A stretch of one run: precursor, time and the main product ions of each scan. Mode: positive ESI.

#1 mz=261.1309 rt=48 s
peak_mz = 260.1649 261.1311 261.1636 261.2000
Height = 12 1000 77 39

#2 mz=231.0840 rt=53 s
peak_mz = 143.0861 147.0806 157.1017 161.0967 171.0803 171.1176 175.0761 185.0965 185.1322 203.0701 203.1076 213.0917 213.1288 231.0842
Height = 21 16 21 17 17 24 16 20 21 21 21 15 21 1000

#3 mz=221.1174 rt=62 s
peak_mz = 133.1014 137.0600 147.0808 147.1165 149.0234 161.0961 163.0390 165.0546 175.0757 175.1114 179.1066 193.1230 203.1052 221.1139
Height = 164 177 170 132 138 268 375 763 140 254 798 127 234 1000

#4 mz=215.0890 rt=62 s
peak_mz = 80.9474 145.1002 147.0798 156.9537 159.0802 159.1163 169.1009 173.0450 173.0956 173.1315 187.0750 187.1113 197.0951 215.0865
Height = 55 36 37 53 44 51 40 22 50 24 37 77 61 1000

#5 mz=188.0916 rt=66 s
peak_mz = 84.0444 85.0281 86.0599 110.0597 111.0441 126.0550 128.0706 129.0547 140.0618 146.0813 160.0750 168.0569 170.0812 188.0933
Height = 397 290 146 176 221 156 780 143 146 528 162 351 269 1000

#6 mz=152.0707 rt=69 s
peak_mz = 82.0653 83.0489 96.0810 110.0600 120.0450 124.0756 134.0595 152.0715
Height = 6 13 6 54 5 25 14 1000

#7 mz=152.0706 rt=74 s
peak_mz = 82.0650 83.0491 96.0809 110.0599 124.0216 124.0760 134.0603 152.0715
Height = 5 9 7 46 5 21 11 1000

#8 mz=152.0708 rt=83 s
peak_mz = 83.0489 92.0491 110.0602 124.0215 124.0757 134.0607 152.0719
Height = 8 6 56 9 25 13 1000

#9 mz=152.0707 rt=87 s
peak_mz = 96.0808 107.0493 110.0600 124.0217 124.0393 124.0755 134.0603 152.0717
Height = 7 6 51 6 9 25 15 1000

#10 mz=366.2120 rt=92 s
peak_mz = 174.1117 191.0690 249.7194 275.1022 303.0971 307.1304 317.1109 320.7262 321.1474 335.1247 349.1044 349.1426 349.1802 354.6567
Height = 379 307 229 299 396 450 230 217 481 637 585 1000 371 213

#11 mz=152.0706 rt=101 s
peak_mz = 79.0542 83.0489 92.0491 110.0599 124.0215 124.0756 134.0603 152.0717
Height = 7 10 6 56 11 21 18 1000

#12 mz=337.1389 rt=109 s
peak_mz = 263.1038 273.1230 274.1098 275.1417 277.1205 291.1361 292.1208 301.1201 305.1161 319.0963 319.1319 319.1693 320.1165 337.1439
Height = 54 61 66 56 90 116 53 105 81 75 354 73 54 1000

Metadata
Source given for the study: environmental samples
MS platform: Q Exactive
Preparation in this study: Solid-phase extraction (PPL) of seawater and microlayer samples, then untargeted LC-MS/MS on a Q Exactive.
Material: total organic matter
Setting: seaspray mesocosm
Extract: solid-phase extraction (PPL)
Title: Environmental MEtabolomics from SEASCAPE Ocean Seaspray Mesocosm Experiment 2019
